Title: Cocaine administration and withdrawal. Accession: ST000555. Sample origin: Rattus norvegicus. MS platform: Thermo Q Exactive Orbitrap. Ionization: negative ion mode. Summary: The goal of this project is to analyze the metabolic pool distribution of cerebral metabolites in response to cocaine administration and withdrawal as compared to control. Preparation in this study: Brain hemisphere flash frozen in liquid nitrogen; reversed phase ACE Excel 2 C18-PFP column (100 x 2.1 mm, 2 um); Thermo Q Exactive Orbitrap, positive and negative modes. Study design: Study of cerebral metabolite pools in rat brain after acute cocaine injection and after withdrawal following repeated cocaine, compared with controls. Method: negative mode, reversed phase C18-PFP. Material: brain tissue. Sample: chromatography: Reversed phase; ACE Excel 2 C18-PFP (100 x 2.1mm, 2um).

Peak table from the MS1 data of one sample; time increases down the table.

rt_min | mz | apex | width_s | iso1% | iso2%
3.11 | 678.6 | 6.3e3 | 3 | - | -
3.12 | 996.8 | 2.4e4 | 2 | 34 | -
3.12 | 773.8 | 2.1e4 | 3 | 59 | -
3.12 | 508.0 | 1.8e4 | 3 | - | -
3.12 | 666.6 | 1.7e4 | 3 | - | -
3.12 | 229.1 | 1.5e4 | 2 | - | -
3.12 | 470.5 | 1.3e4 | 2 | - | -
3.12 | 756.0 | 1.2e4 | 3 | 47 | -
3.12 | 468.5 | 1.2e4 | 2 | - | -
3.12 | 777.8 | 1.1e4 | 3 | 49 | 28
3.12 | 793.9 | 1.1e4 | 4 | - | -
3.12 | 787.7 | 1.0e4 | 3 | - | -
3.12 | 789.8 | 9.3e3 | 3 | 54 | -
3.12 | 857.2 | 8.0e3 | 3 | - | -
3.12 | 300.2 | 7.3e3 | 3 | - | -
3.12 | 769.3 | 7.3e3 | 3 | - | -
3.12 | 896.6 | 7.0e3 | 2 | - | -
3.12 | 632.0 | 6.7e3 | 2 | 41 | -
3.12 | 892.2 | 5.9e3 | 4 | - | -
3.12 | 385.1 | 5.8e3 | 3 | - | -
3.12 | 312.2 | 5.7e3 | 3 | - | -
3.12 | 998.7 | 3.6e4 | 2 | 28 | -
3.12 | 754.0 | 2.6e4 | 2 | 52 | -
3.12 | 629.8 | 2.0e4 | 3 | 50 | -
3.12 | 619.4 | 1.8e4 | 6 | 45 | -
3.12 | 791.8 | 1.3e4 | 3 | - | -
3.12 | 771.7 | 1.3e4 | 2 | - | -
3.12 | 629.0 | 1.2e4 | 3 | - | -
3.12 | 225.1 | 1.1e4 | 3 | - | -
3.12 | 750.0 | 1.0e4 | 3 | 60 | -
3.12 | 776.9 | 9.2e3 | 4 | - | -
3.12 | 562.4 | 8.2e3 | 3 | - | -
3.12 | 994.6 | 8.1e3 | 3 | - | -
3.12 | 367.4 | 7.6e3 | 2 | - | -
3.12 | 895.4 | 6.6e3 | 2 | - | -
3.12 | 470.1 | 6.4e3 | 4 | - | -
3.12 | 744.8 | 6.2e3 | 4 | 52 | -
3.12 | 592.1 | 6.0e3 | 4 | - | -
3.12 | 758.0 | 6.0e3 | 2 | - | -
3.12 | 422.1 | 6.0e3 | 4 | - | -
3.12 | 524.6 | 6.0e3 | 4 | - | -
3.12 | 496.1 | 5.8e3 | 3 | - | -
3.13 | 752.0 | 2.2e4 | 3 | 47 | -
3.13 | 702.7 | 1.5e4 | 2 | 45 | -
3.13 | 794.9 | 1.1e4 | 3 | 58 | -
3.13 | 328.0 | 1.0e4 | 4 | 26 | -
3.13 | 440.2 | 5.6e3 | 3 | - | -
3.14 | 700.6 | 1.4e4 | 4 | 61 | -
3.14 | 793.0 | 1.3e4 | 2 | - | -
3.14 | 550.3 | 8.2e3 | 3 | 46 | -
3.15 | 515.2 | 6.7e3 | 2 | 51 | -
3.15 | 488.2 | 1.7e4 | 1 | - | -
3.15 | 458.1 | 1.5e4 | 4 | 35 | -
3.15 | 858.5 | 7.6e3 | 2 | 68 | -
3.15 | 500.2 | 6.9e3 | 4 | 46 | -
3.15 | 319.1 | 6.1e3 | 3 | - | -
3.16 | 995.3 | 7.2e3 | 2 | - | -
3.16 | 526.0 | 6.8e3 | 5 | - | -
3.17 | 717.5 | 1.3e4 | 3 | - | -
3.17 | 223.2 | 5.7e3 | 3 | - | -
3.19 | 431.1 | 1.7e4 | 2 | 28 | -
3.19 | 989.3 | 6.3e3 | 4 | - | -
3.19 | 537.3 | 5.9e3 | 2 | - | -
3.21 | 158.1 | 9.3e3 | 2 | - | -
3.21 | 988.5 | 6.5e3 | 4 | - | -
3.21 | 922.3 | 5.6e3 | 3 | 68 | -
3.22 | 946.5 | 1.7e4 | 2 | 53 | -
3.22 | 975.1 | 1.3e4 | 2 | 51 | -
3.22 | 739.7 | 9.0e3 | 2 | 67 | -
3.22 | 285.2 | 8.0e3 | 2 | - | -
3.22 | 391.1 | 6.6e3 | 7 | - | -
3.22 | 691.3 | 6.1e3 | 3 | - | -
3.23 | 974.3 | 9.6e3 | 3 | - | -
3.23 | 237.1 | 5.7e3 | 2 | - | -
3.23 | 488.3 | 1.3e4 | 2 | - | -
3.23 | 867.2 | 7.6e3 | 2 | - | -
3.23 | 376.1 | 5.6e3 | 3 | 39 | -
3.24 | 279.3 | 1.5e4 | 1 | 28 | -
3.25 | 980.4 | 9.8e3 | 2 | 66 | -
3.25 | 320.0 | 8.4e3 | 2 | - | -
3.26 | 458.2 | 1.7e4 | 2 | 46 | -
3.26 | 555.8 | 1.6e4 | 3 | - | -
3.26 | 742.0 | 9.8e3 | 4 | - | -
3.26 | 403.2 | 9.7e3 | 2 | 37 | -
3.26 | 675.1 | 2.9e4 | 2 | 55 | 16
3.26 | 695.0 | 2.1e4 | 2 | - | -
3.26 | 346.1 | 1.7e4 | 2 | 32 | -
3.26 | 967.0 | 1.2e4 | 2 | 40 | -
3.26 | 951.7 | 1.2e4 | 4 | - | -
3.26 | 926.7 | 8.8e3 | 2 | 52 | -
3.26 | 409.3 | 8.6e3 | 2 | - | -
3.26 | 952.4 | 6.4e3 | 6 | 49 | -
3.27 | 359.2 | 1.3e4 | 2 | - | -
3.28 | 800.7 | 6.3e3 | 2 | 58 | -
3.29 | 390.2 | 1.1e4 | 2 | - | -
3.29 | 263.1 | 1.1e4 | 2 | 29 | -
3.30 | 197.1 | 9.1e3 | 3 | - | -
3.30 | 950.6 | 6.8e3 | 3 | - | -
3.30 | 322.3 | 7.5e3 | 2 | - | -
3.30 | 424.1 | 6.3e3 | 3 | - | -
